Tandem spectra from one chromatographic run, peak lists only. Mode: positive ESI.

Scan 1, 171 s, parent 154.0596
82.0385 : 5 | 95.0763 : 4 | 109.9594 : 4 | 113.9606 : 3 | 116.0051 : 4 | 121.0395 : 8 | 124.9888 : 3 | 126.9951 : 6 | 127.0356 : 15 | 129.0467 : 5 | 136.0309 : 5 | 136.0574 : 5 | 136.0783 : 4 | 141.0533 : 8 | 142.0520 : 5 | 151.0290 : 9 | 151.0446 : 8 | 154.0589 : 100

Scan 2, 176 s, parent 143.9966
80.9420 : 44 | 84.0273 : 44 | 84.9586 : 98 | 97.9930 : 43 | 98.9538 : 48 | 102.9712 : 43 | 104.9680 : 46 | 116.0011 : 52 | 121.9646 : 26 | 122.0204 : 100 | 125.9824 : 22 | 126.9438 : 35 | 127.0760 : 40 | 135.0069 : 38 | 143.9973 : 45

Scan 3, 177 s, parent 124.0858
80.9420 : 29 | 100.0318 : 32 | 104.0270 : 31 | 113.9757 : 25 | 124.0870 : 100

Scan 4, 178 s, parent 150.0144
84.9581 : 68 | 98.9558 : 48 | 98.9795 : 44 | 105.0332 : 88 | 108.9881 : 35 | 132.0033 : 100 | 132.0409 : 36 | 133.0045 : 15 | 141.0352 : 63 | 146.0348 : 35 | 147.0263 : 34 | 150.0125 : 40

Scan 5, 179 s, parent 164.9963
96.0327 : 46 | 112.0060 : 13 | 124.0860 : 100 | 137.9870 : 24 | 139.9817 : 57 | 140.9856 : 54 | 141.9759 : 89 | 142.9922 : 26 | 148.0865 : 33 | 149.9773 : 27 | 158.9911 : 22

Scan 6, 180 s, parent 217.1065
87.0416 : 11 | 135.9649 : 10 | 144.1046 : 7 | 146.1140 : 19 | 156.1088 : 11 | 156.9421 : 16 | 168.0488 : 14 | 176.9525 : 19 | 177.9855 : 14 | 187.1018 : 14 | 193.1050 : 16 | 194.9494 : 12 | 198.1829 : 12 | 215.0842 : 11 | 217.1070 : 100

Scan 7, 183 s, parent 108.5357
80.9456 : 84 | 87.0008 : 100 | 97.0309 : 91 | 98.0155 : 79

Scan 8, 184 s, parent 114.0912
79.0516 : 9 | 114.0921 : 100

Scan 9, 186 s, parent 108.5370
78.0016 : 88 | 87.0046 : 97 | 97.0271 : 82 | 97.9891 : 70 | 99.0251 : 36 | 106.0361 : 100 | 107.0252 : 92

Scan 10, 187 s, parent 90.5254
79.0168 : 100 | 88.0239 : 32 | 90.5262 : 27

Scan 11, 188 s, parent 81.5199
79.0157 : 100 | 79.0589 : 10 | 79.1314 : 8

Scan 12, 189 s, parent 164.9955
80.9421 : 64 | 107.0717 : 67 | 124.0886 : 100 | 124.1106 : 69 | 125.9849 : 47 | 139.9843 : 69 | 140.9826 : 49 | 141.9767 : 70 | 147.9707 : 40 | 147.9876 : 45 | 150.0969 : 46 | 153.0317 : 66 | 153.9949 : 17

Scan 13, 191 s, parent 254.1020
87.0417 : 52 | 123.0452 : 23 | 124.1216 : 27 | 145.9869 : 34 | 172.0984 : 85 | 173.1021 : 23 | 189.0106 : 36 | 194.0070 : 28 | 194.0790 : 29 | 195.0052 : 26 | 195.1719 : 24 | 196.0227 : 26 | 212.0222 : 41 | 217.0133 : 23 | 239.1613 : 30 | 245.0597 : 25 | 250.0271 : 23 | 254.1037 : 100

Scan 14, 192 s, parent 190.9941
92.0573 : 15 | 119.0467 : 15 | 121.9845 : 14 | 130.9695 : 14 | 139.9231 : 13 | 139.9830 : 37 | 140.9827 : 17 | 144.9667 : 14 | 148.0359 : 16 | 149.9658 : 71 | 150.9701 : 14 | 154.0959 : 14 | 166.9832 : 20 | 167.9782 : 100 | 168.9795 : 26 | 169.9799 : 27 | 178.9951 : 15 | 181.1187 : 14

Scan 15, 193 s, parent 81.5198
79.0209 : 100

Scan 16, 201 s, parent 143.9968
84.9589 : 77 | 100.0226 : 100 | 101.0673 : 41 | 102.9670 : 45 | 104.0075 : 55 | 111.0369 : 39 | 116.9703 : 45 | 118.9597 : 33 | 120.9587 : 26 | 121.0178 : 54 | 122.0194 : 36 | 125.9866 : 45 | 144.0001 : 39

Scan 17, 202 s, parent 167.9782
84.9592 : 47 | 86.9562 : 42 | 107.0662 : 34 | 114.9775 : 62 | 116.9669 : 69 | 121.9689 : 37 | 125.9867 : 42 | 126.0715 : 68 | 126.9504 : 59 | 140.9831 : 87 | 143.9971 : 42 | 144.9636 : 99 | 149.9674 : 45 | 150.9673 : 30 | 154.9705 : 37 | 156.9942 : 58 | 162.0070 : 65 | 167.9755 : 100

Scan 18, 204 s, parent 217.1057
80.9597 : 19 | 101.0611 : 20 | 105.0350 : 27 | 121.0285 : 13 | 157.0813 : 18 | 157.9721 : 13 | 162.0058 : 28 | 170.9839 : 18 | 175.0426 : 16 | 176.0673 : 26 | 185.0511 : 17 | 191.0903 : 20 | 193.9537 : 21 | 194.0036 : 16 | 195.9719 : 26 | 201.0194 : 14 | 206.1083 : 31 | 217.1044 : 100

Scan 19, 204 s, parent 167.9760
102.9709 : 34 | 104.0044 : 25 | 116.9664 : 22 | 119.0007 : 25 | 125.0933 : 37 | 125.9834 : 30 | 136.9610 : 35 | 140.0143 : 35 | 143.9731 : 33 | 143.9967 : 53 | 144.9552 : 36 | 149.9686 : 41 | 151.0160 : 35 | 151.0991 : 25 | 161.1112 : 29 | 162.0123 : 38 | 164.0162 : 25 | 167.9764 : 100

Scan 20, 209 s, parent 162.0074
87.0265 : 18 | 89.0374 : 22 | 101.0950 : 30 | 102.9708 : 30 | 112.0330 : 39 | 121.9702 : 39 | 137.9843 : 21 | 138.9844 : 44 | 139.9825 : 100 | 140.0557 : 62 | 144.0016 : 20 | 145.0982 : 29 | 147.0717 : 24 | 147.9797 : 24 | 148.9851 : 21 | 150.0718 : 32 | 153.0112 : 25 | 162.0054 : 47

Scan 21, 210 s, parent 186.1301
99.0582 : 18 | 124.0921 : 27 | 127.0911 : 19 | 140.9991 : 25 | 142.9987 : 22 | 143.9959 : 35 | 145.1049 : 35 | 145.9308 : 17 | 162.9684 : 17 | 163.1144 : 100 | 164.1206 : 20 | 166.9956 : 18 | 170.1137 : 24 | 171.1343 : 23 | 177.0258 : 24 | 180.0116 : 21 | 181.1251 : 47 | 186.1283 : 66

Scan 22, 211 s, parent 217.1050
105.0327 : 20 | 127.0754 : 15 | 151.9798 : 15 | 158.0783 : 20 | 162.0105 : 13 | 174.9343 : 13 | 175.9667 : 12 | 176.9438 : 15 | 177.9821 : 14 | 178.9489 : 21 | 186.9270 : 14 | 187.9259 : 15 | 195.0534 : 14 | 195.9449 : 14 | 196.9887 : 16 | 198.1456 : 23 | 201.1148 : 14 | 217.1053 : 100

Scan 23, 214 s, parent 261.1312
98.9793 : 18 | 143.9970 : 40 | 162.0074 : 24 | 186.1101 : 20 | 200.9997 : 32 | 203.0334 : 53 | 206.9712 : 30 | 215.0488 : 24 | 221.0140 : 27 | 221.9935 : 19 | 226.9950 : 19 | 232.0219 : 22 | 232.0886 : 27 | 234.0676 : 18 | 238.0294 : 23 | 238.9444 : 23 | 249.8502 : 23 | 261.1324 : 100

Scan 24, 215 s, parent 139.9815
79.0126 : 21 | 82.0247 : 83 | 93.0708 : 26 | 97.9888 : 42 | 99.0663 : 40 | 105.8680 : 4 | 116.0051 : 44 | 116.9632 : 44 | 121.0329 : 42 | 121.9643 : 42 | 125.0355 : 53 | 137.0526 : 51 | 139.9827 : 100

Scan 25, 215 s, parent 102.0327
79.0161 : 34 | 88.0228 : 100 | 97.0287 : 53

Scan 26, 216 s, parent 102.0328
78.9967 : 31 | 79.0163 : 63 | 84.9587 : 32 | 87.8781 : 15 | 88.0217 : 100 | 91.0221 : 18 | 97.0290 : 20 | 99.0545 : 17 | 99.9390 : 18 | 100.0304 : 36

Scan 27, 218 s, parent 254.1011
83.0227 : 26 | 151.1062 : 18 | 157.0212 : 15 | 159.0206 : 25 | 167.0805 : 21 | 172.0973 : 100 | 175.1081 : 35 | 193.9950 : 16 | 194.0808 : 26 | 194.9876 : 18 | 195.0975 : 24 | 213.0124 : 24 | 217.1821 : 12 | 218.1119 : 18 | 231.0384 : 11 | 231.9913 : 18 | 235.1391 : 18 | 239.1407 : 14

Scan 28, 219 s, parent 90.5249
79.0148 : 72 | 88.0210 : 100 | 88.5167 : 34 | 90.5276 : 29

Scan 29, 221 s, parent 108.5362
87.0025 : 63 | 97.0307 : 100 | 100.0225 : 38 | 106.0338 : 61

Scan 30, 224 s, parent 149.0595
80.9918 : 52 | 107.0825 : 32 | 108.0000 : 39 | 108.0268 : 5 | 109.0625 : 50 | 131.9994 : 100 | 149.0589 : 62

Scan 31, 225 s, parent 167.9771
84.9595 : 43 | 105.9723 : 46 | 116.9658 : 73 | 118.8749 : 28 | 122.9786 : 21 | 124.0857 : 37 | 125.9873 : 100 | 128.0164 : 47 | 139.9860 : 41 | 144.0005 : 77 | 144.9623 : 27 | 144.9910 : 33 | 149.9725 : 39 | 153.9620 : 36 | 162.0082 : 36 | 167.9732 : 86

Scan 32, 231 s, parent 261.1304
97.9987 : 15 | 143.9952 : 19 | 170.9763 : 19 | 174.0027 : 17 | 180.0176 : 14 | 200.9267 : 20 | 203.0358 : 30 | 203.9932 : 22 | 219.9397 : 26 | 220.1225 : 13 | 224.9330 : 18 | 227.1270 : 20 | 230.8969 : 17 | 237.0950 : 17 | 237.9437 : 22 | 238.0296 : 23 | 258.0849 : 11 | 261.1322 : 100

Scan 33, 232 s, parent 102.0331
79.0177 : 48 | 80.0197 : 32 | 82.0205 : 32 | 84.9599 : 36 | 85.0240 : 5 | 88.0219 : 100 | 90.0989 : 9 | 91.9045 : 5 | 97.0280 : 28 | 99.8556 : 26

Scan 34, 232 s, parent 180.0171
97.9919 : 100 | 101.9828 : 37 | 106.0359 : 36 | 123.9641 : 48 | 124.0150 : 44 | 125.9622 : 24 | 128.9813 : 31 | 137.9215 : 22 | 138.1130 : 39 | 139.9910 : 53 | 141.0208 : 41 | 144.9865 : 31 | 155.9842 : 49 | 161.0104 : 37 | 161.9807 : 55 | 163.0909 : 43 | 163.1086 : 29 | 168.0332 : 44

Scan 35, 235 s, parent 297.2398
150.9545 : 50 | 169.9476 : 89 | 179.0152 : 62 | 181.0480 : 71 | 184.1456 : 100 | 197.0025 : 79 | 214.9111 : 64 | 226.8745 : 80 | 236.9195 : 64 | 238.1728 : 64 | 240.0913 : 66 | 247.0821 : 59 | 252.8406 : 55 | 257.2540 : 80 | 263.2098 : 23 | 272.9067 : 82 | 274.9235 : 55 | 287.0909 : 45

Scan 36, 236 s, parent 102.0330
79.0156 : 100 | 88.0225 : 55 | 89.0244 : 39

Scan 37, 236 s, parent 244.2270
82.0240 : 37 | 85.1064 : 48 | 87.0414 : 34 | 88.9812 : 31 | 139.0772 : 33 | 159.0058 : 42 | 162.1146 : 38 | 169.8549 : 37 | 172.0946 : 26 | 184.2082 : 37 | 186.1101 : 100 | 195.0656 : 41 | 197.0170 : 35 | 203.0371 : 27 | 205.0137 : 39 | 226.0733 : 28 | 227.1927 : 45 | 244.2287 : 34

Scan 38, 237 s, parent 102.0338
79.0174 : 39 | 84.9598 : 5 | 88.0222 : 100 | 88.0423 : 11 | 91.0260 : 12 | 97.0279 : 37

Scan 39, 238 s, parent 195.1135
83.0211 : 32 | 107.0675 : 39 | 122.8553 : 19 | 134.9443 : 32 | 136.0726 : 100 | 136.9298 : 46 | 139.0539 : 31 | 150.0039 : 57 | 150.0770 : 5 | 152.9943 : 4 | 153.9746 : 26 | 154.0882 : 36 | 166.9859 : 34 | 170.9659 : 32 | 172.9770 : 44 | 176.0226 : 21 | 183.9387 : 4 | 188.9937 : 45

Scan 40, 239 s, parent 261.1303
125.0642 : 30 | 144.0003 : 38 | 151.1086 : 30 | 176.9308 : 32 | 178.0618 : 53 | 178.9224 : 28 | 183.0145 : 48 | 197.9975 : 41 | 202.9972 : 36 | 203.0358 : 100 | 203.1757 : 38 | 203.9359 : 19 | 213.9739 : 52 | 216.0350 : 31 | 218.9701 : 38 | 220.8689 : 48 | 222.0316 : 46 | 241.1557 : 28

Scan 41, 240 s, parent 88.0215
77.4648 : 42 | 79.3663 : 8 | 85.4404 : 8 | 88.0215 : 100

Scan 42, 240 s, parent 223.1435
101.0629 : 21 | 103.0291 : 30 | 107.0000 : 23 | 107.0822 : 30 | 129.0734 : 29 | 136.0709 : 23 | 141.9592 : 33 | 149.1013 : 28 | 163.1115 : 100 | 167.0778 : 24 | 170.0488 : 22 | 181.9266 : 29 | 181.9641 : 23 | 191.0870 : 29 | 198.9804 : 24 | 200.0937 : 31 | 207.0794 : 23 | 223.1447 : 49

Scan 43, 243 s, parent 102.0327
78.9720 : 9 | 79.0175 : 54 | 79.0727 : 11 | 83.0102 : 9 | 83.1135 : 17 | 84.9616 : 13 | 88.0216 : 100 | 89.0268 : 17 | 91.0278 : 21 | 97.0284 : 31 | 97.0444 : 21 | 100.0285 : 16

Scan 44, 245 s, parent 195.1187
90.8741 : 25 | 97.9868 : 18 | 101.9444 : 27 | 107.9814 : 15 | 128.0659 : 25 | 136.0728 : 100 | 136.1385 : 7 | 137.0727 : 21 | 137.9656 : 19 | 143.9921 : 23 | 147.1199 : 21 | 154.0805 : 21 | 171.9862 : 20 | 174.0627 : 23 | 176.0962 : 25 | 176.9561 : 24 | 176.9838 : 6 | 178.9917 : 18

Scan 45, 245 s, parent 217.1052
116.0028 : 21 | 129.9833 : 29 | 133.9666 : 17 | 142.0471 : 16 | 153.9324 : 18 | 153.9744 : 10 | 154.0188 : 19 | 162.1322 : 22 | 176.0302 : 25 | 177.0896 : 20 | 178.9916 : 18 | 188.0680 : 31 | 194.9961 : 9 | 198.0452 : 20 | 201.0362 : 25 | 211.0670 : 17 | 212.9632 : 18 | 217.1049 : 100

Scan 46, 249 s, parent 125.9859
84.9581 : 86 | 87.0230 : 100 | 102.9731 : 42 | 115.9560 : 19 | 117.0354 : 92 | 125.9868 : 67

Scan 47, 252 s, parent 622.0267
160.9878 : 30 | 247.9028 : 33 | 247.9435 : 27 | 254.9835 : 36 | 264.0149 : 31 | 291.9468 : 28 | 330.0912 : 27 | 393.9675 : 26 | 443.9803 : 33 | 444.3951 : 32 | 446.7411 : 29 | 492.1525 : 28 | 500.9466 : 27 | 503.5309 : 34 | 529.0529 : 35 | 535.8748 : 29 | 539.9834 : 32 | 622.0312 : 100

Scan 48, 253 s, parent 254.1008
89.0564 : 56 | 98.9894 : 44 | 133.9692 : 33 | 140.9430 : 38 | 152.9772 : 35 | 159.0237 : 58 | 172.0989 : 87 | 175.0955 : 33 | 176.0307 : 36 | 192.0124 : 46 | 193.9956 : 29 | 194.0150 : 47 | 203.0828 : 41 | 212.0218 : 28 | 215.0083 : 36 | 232.0223 : 40 | 236.0371 : 45 | 254.0980 : 100

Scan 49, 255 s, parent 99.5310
77.9998 : 42 | 79.0161 : 46 | 88.0243 : 87 | 89.0396 : 48 | 96.0054 : 39 | 97.0261 : 100

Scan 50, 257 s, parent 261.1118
82.0259 : 95 | 111.0484 : 80 | 116.9966 : 84 | 133.0846 : 66 | 143.9995 : 82 | 164.8986 : 100 | 172.9865 : 95 | 180.0202 : 66 | 186.9276 : 89 | 200.0005 : 72 | 203.0306 : 87 | 211.0154 : 93 | 221.0468 : 54 | 233.1076 : 64 | 237.9682 : 66 | 240.7705 : 87 | 242.1205 : 72 | 259.1016 : 69

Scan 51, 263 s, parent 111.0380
79.0167 : 40 | 87.0043 : 34 | 88.0291 : 24 | 96.0110 : 42 | 97.0292 : 100 | 99.0129 : 25 | 100.0105 : 34

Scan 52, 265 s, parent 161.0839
84.9598 : 100 | 100.9313 : 40 | 101.9505 : 39 | 115.9987 : 64 | 117.0481 : 69 | 117.1148 : 6 | 121.0242 : 69 | 127.9806 : 47 | 135.0528 : 77 | 137.9891 : 93 | 138.9834 : 34 | 139.0210 : 82 | 139.9790 : 62 | 144.0006 : 41 | 146.0585 : 58 | 154.9852 : 49 | 157.9971 : 91 | 159.0535 : 51

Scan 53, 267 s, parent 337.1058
122.1004 : 31 | 169.1920 : 30 | 171.1398 : 24 | 183.0280 : 38 | 191.0241 : 27 | 218.9555 : 23 | 239.0209 : 23 | 241.9438 : 32 | 275.1615 : 26 | 276.0989 : 24 | 294.1186 : 21 | 296.0299 : 25 | 297.0364 : 34 | 297.9932 : 27 | 314.9312 : 25 | 319.2930 : 25 | 330.9217 : 31 | 337.1050 : 100

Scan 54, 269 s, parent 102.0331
79.0159 : 39 | 84.9579 : 7 | 85.0624 : 7 | 88.0223 : 100 | 90.0195 : 7 | 91.0752 : 5 | 97.0285 : 25 | 97.9907 : 3 | 100.0304 : 8

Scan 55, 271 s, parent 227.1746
105.0369 : 59 | 113.0961 : 47 | 114.0904 : 100 | 115.0731 : 38 | 115.9964 : 39 | 121.1006 : 65 | 139.9835 : 33 | 140.9969 : 18 | 157.9869 : 36 | 167.0163 : 38 | 167.0728 : 57 | 173.1274 : 32 | 185.9878 : 39 | 186.0258 : 50 | 199.0143 : 10 | 211.1651 : 26 | 224.9146 : 35 | 227.1774 : 45

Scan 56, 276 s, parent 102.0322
79.0165 : 100 | 79.0778 : 9 | 81.8762 : 10 | 88.0224 : 80 | 88.1203 : 4 | 91.0256 : 10 | 91.0920 : 3 | 97.0284 : 50 | 98.0535 : 4 | 99.0245 : 10 | 100.0361 : 7

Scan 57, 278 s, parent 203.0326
85.1007 : 65 | 97.9905 : 61 | 101.0588 : 41 | 101.9482 : 47 | 102.9686 : 58 | 130.0828 : 40 | 132.9259 : 54 | 144.0021 : 100 | 155.9739 : 38 | 160.9870 : 41 | 162.0071 : 73 | 167.9758 : 58 | 170.0617 : 70 | 176.9887 : 53 | 178.9940 : 36 | 179.9795 : 48 | 180.0128 : 36 | 181.0105 : 42

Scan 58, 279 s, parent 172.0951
87.0452 : 52 | 109.0976 : 43 | 110.9746 : 29 | 112.8592 : 22 | 114.0912 : 100 | 124.9706 : 29 | 125.9862 : 59 | 129.9354 : 34 | 131.9283 : 55 | 136.9304 : 41 | 148.9775 : 47 | 150.0130 : 33 | 152.9593 : 20 | 172.0989 : 37

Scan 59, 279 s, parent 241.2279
95.0839 : 30 | 111.0690 : 23 | 112.1192 : 32 | 164.9977 : 34 | 172.0981 : 37 | 178.9942 : 17 | 181.9830 : 26 | 183.2054 : 29 | 186.2210 : 28 | 196.9999 : 20 | 198.9525 : 19 | 201.0134 : 37 | 213.0733 : 21 | 216.9565 : 27 | 217.9591 : 24 | 218.0120 : 19 | 226.1685 : 18 | 241.2297 : 100

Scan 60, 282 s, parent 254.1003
87.0394 : 44 | 131.0735 : 46 | 132.0746 : 36 | 140.0705 : 46 | 141.0511 : 40 | 142.9583 : 44 | 151.1526 : 46 | 157.0286 : 37 | 161.0402 : 38 | 172.0946 : 100 | 175.1159 : 36 | 181.0081 : 44 | 189.1654 : 36 | 195.1791 : 36 | 212.0182 : 39 | 213.0163 : 37 | 219.2143 : 45 | 254.0985 : 56

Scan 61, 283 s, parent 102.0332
79.0163 : 81 | 88.0216 : 100 | 89.0243 : 9 | 91.0249 : 9 | 96.9719 : 6 | 97.0262 : 39 | 100.0781 : 7

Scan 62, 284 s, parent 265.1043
116.9770 : 21 | 127.0756 : 25 | 139.0231 : 35 | 147.9869 : 40 | 152.0658 : 25 | 163.0346 : 27 | 172.9940 : 40 | 176.1199 : 25 | 180.9841 : 29 | 186.9843 : 27 | 201.0164 : 22 | 206.0424 : 21 | 206.9281 : 27 | 220.1693 : 52 | 223.9972 : 32 | 243.0242 : 22 | 247.1420 : 25 | 265.1051 : 100

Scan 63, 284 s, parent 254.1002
87.0395 : 60 | 100.9571 : 67 | 131.0690 : 50 | 163.0016 : 69 | 164.9467 : 44 | 172.0966 : 61 | 172.9836 : 48 | 173.1039 : 42 | 191.1670 : 42 | 194.0034 : 47 | 194.0477 : 57 | 194.0754 : 50 | 213.0096 : 50 | 214.0118 : 57 | 214.1224 : 51 | 234.9259 : 57 | 239.1531 : 46 | 254.0997 : 100

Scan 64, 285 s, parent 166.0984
84.9578 : 53 | 102.9686 : 39 | 105.0632 : 45 | 107.9667 : 42 | 109.0270 : 4 | 121.9749 : 36 | 124.0885 : 100 | 125.9851 : 42 | 139.1284 : 23 | 139.9904 : 29 | 142.9796 : 69 | 143.9966 : 38 | 155.0144 : 38 | 162.0027 : 47

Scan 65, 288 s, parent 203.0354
90.9766 : 29 | 97.0993 : 29 | 97.9869 : 36 | 143.9934 : 36 | 144.1021 : 30 | 145.9000 : 18 | 146.0586 : 21 | 161.0028 : 27 | 162.0064 : 100 | 162.9965 : 31 | 180.0171 : 42 | 181.0124 : 30 | 196.0166 : 34 | 197.0060 : 26

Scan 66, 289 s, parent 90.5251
79.0199 : 69 | 88.0226 : 100 | 88.0685 : 16 | 88.1002 : 18

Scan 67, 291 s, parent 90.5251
79.0159 : 27 | 80.0110 : 22 | 80.0323 : 31 | 88.0033 : 35 | 88.0227 : 100

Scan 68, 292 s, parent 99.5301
87.0026 : 42 | 88.0213 : 100

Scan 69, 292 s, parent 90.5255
77.9980 : 33 | 79.0172 : 100 | 87.9790 : 27 | 88.0230 : 79 | 88.0909 : 4

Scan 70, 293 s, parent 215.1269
105.0560 : 100 | 105.0839 : 5 | 106.8625 : 16 | 137.1286 : 24 | 141.0632 : 23 | 143.9945 : 24 | 144.9768 : 22 | 149.9380 : 20 | 155.0149 : 29 | 158.0121 : 15 | 169.9896 : 24 | 172.9576 : 21 | 179.1381 : 23 | 193.0024 : 35 | 197.1510 : 19 | 202.1316 : 18 | 204.0185 : 23 | 215.1241 : 22

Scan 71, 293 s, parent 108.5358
84.0331 : 4 | 97.0281 : 100 | 98.9852 : 38

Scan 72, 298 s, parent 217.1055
84.0934 : 4 | 105.0371 : 37 | 112.0900 : 15 | 138.9789 : 38 | 148.9781 : 21 | 157.0540 : 24 | 171.9865 : 38 | 172.9552 : 28 | 175.0796 : 32 | 175.9541 : 37 | 177.0820 : 12 | 177.1137 : 30 | 194.9520 : 23 | 196.1085 : 35 | 217.1045 : 100

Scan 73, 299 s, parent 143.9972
84.9595 : 44 | 86.0683 : 26 | 101.9805 : 67 | 102.9708 : 62 | 119.9633 : 19 | 121.9664 : 43 | 122.0206 : 62 | 125.9909 : 51 | 132.9605 : 42 | 143.9984 : 100

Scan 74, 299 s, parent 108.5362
87.0135 : 19 | 97.0286 : 100 | 105.0247 : 95

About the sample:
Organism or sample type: Pan troglodytes
Acquired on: maXis
Preparation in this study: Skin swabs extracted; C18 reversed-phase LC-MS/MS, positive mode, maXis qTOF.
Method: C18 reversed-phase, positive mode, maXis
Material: skin swab
Title: Skin of the Hadza - C18-LC-MS/MS Positive Polarity
MassIVE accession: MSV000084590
